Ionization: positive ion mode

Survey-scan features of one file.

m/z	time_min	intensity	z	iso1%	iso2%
497.483	17.44	2.6e1	-	-	-
371.283	17.44	2.4e1	-	-	-
541.544	17.44	2.3e1	-	-	-
103.962	17.44	2.0e1	-	-	-
516.447	17.44	1.8e1	-	-	-
136.024	17.44	1.6e1	-	-	-
645.609	17.45	5.4e1	-	-	-
217.106	17.45	2.7e1	-	-	-
727.669	17.45	2.3e1	-	-	-
102.095	17.45	2.3e1	-	-	-
483.466	17.45	1.9e1	-	-	-
569.472	17.45	1.9e1	-	-	-
797.531	17.45	1.8e1	-	-	-
456.472	17.45	1.5e1	-	-	-
737.560	17.45	1.5e1	-	-	-
661.636	17.46	5.3e1	-	-	-
544.504	17.46	2.4e1	-	-	-
479.441	17.46	2.0e1	-	-	-
486.491	17.46	1.7e1	-	-	-
663.654	17.47	5.3e1	-	-	-
751.534	17.47	4.7e1	-	-	-
669.620	17.47	4.7e1	-	-	-
720.721	17.47	4.5e1	-	-	-
561.513	17.47	4.1e1	-	-	-
528.549	17.47	3.0e1	-	-	-
129.994	17.47	2.2e1	-	-	-
408.371	17.47	1.9e1	-	-	-
628.580	17.48	6.4e1	-	-	-
615.553	17.48	5.5e1	-	-	-
682.663	17.48	5.2e1	-	-	-
629.571	17.48	5.1e1	-	-	-
468.434	17.48	2.9e1	-	-	-
751.725	17.48	2.8e1	1	77	-
729.672	17.48	2.6e1	-	-	-
421.341	17.48	1.8e1	-	-	-
600.545	17.49	5.5e1	-	-	-
522.504	17.49	5.4e1	-	-	-
656.615	17.49	5.3e1	-	-	-
710.683	17.49	4.6e1	-	-	-
726.687	17.49	3.6e1	-	-	-
357.268	17.49	3.4e1	-	-	-
804.667	17.49	1.6e1	-	-	-
599.634	17.49	1.4e1	-	-	-
546.497	17.50	4.4e1	-	-	-
147.935	17.50	1.2e1	-	-	-
686.649	17.50	5.8e1	-	-	-
575.526	17.50	5.7e1	-	-	-
661.477	17.50	4.0e1	-	-	-
558.498	17.50	3.7e1	-	-	-
519.472	17.50	2.3e1	-	-	-
226.956	17.50	2.0e1	-	-	-
331.213	17.50	1.9e1	-	-	-
542.456	17.50	1.6e1	-	-	-
327.255	17.50	1.5e1	-	-	-
649.640	17.51	6.3e1	-	-	-
551.530	17.51	5.4e1	-	-	-
587.526	17.51	5.0e1	-	-	-
539.539	17.51	4.7e1	-	-	-
415.306	17.51	2.0e1	-	-	-
700.669	17.52	5.3e1	-	-	-
443.336	17.52	3.6e1	-	-	-
413.283	17.52	3.2e1	-	-	-
544.488	17.52	3.1e1	-	-	-
679.591	17.52	2.6e1	-	-	-
158.971	17.52	1.8e1	-	-	-
565.549	17.53	6.4e1	-	-	-
549.518	17.53	5.0e1	-	-	-
691.678	17.53	4.9e1	-	-	-
557.465	17.53	3.5e1	-	-	-
724.687	17.53	3.4e1	-	-	-
399.321	17.53	3.0e1	-	-	-
391.293	17.53	2.9e1	-	-	-
496.498	17.53	2.8e1	-	-	-
530.488	17.53	1.7e1	-	-	-
661.644	17.54	5.7e1	-	-	-
669.632	17.54	5.7e1	-	-	-
601.550	17.54	5.2e1	-	-	-
572.511	17.54	4.8e1	-	-	-
569.590	17.54	3.9e1	-	-	-
217.108	17.54	3.8e1	-	-	-
570.481	17.54	3.7e1	-	-	-
585.512	17.54	3.7e1	-	-	-
473.368	17.54	3.1e1	-	-	-
495.472	17.54	2.5e1	-	-	-
553.550	17.55	5.7e1	-	-	-
563.538	17.55	5.2e1	-	-	-
642.591	17.55	5.0e1	-	-	-
561.518	17.55	4.8e1	-	-	-
598.632	17.55	4.4e1	-	-	-
273.165	17.55	2.5e1	-	-	-
528.560	17.55	2.2e1	-	-	-
480.455	17.55	2.1e1	-	-	-
503.439	17.55	2.1e1	-	-	-
484.494	17.55	2.1e1	-	-	-
441.309	17.55	1.8e1	-	-	-
481.463	17.55	1.7e1	-	-	-
182.191	17.55	6.1e1	-	-	-
609.619	17.55	5.4e1	-	-	-
641.575	17.55	4.5e1	-	-	-
583.607	17.55	4.1e1	-	-	-
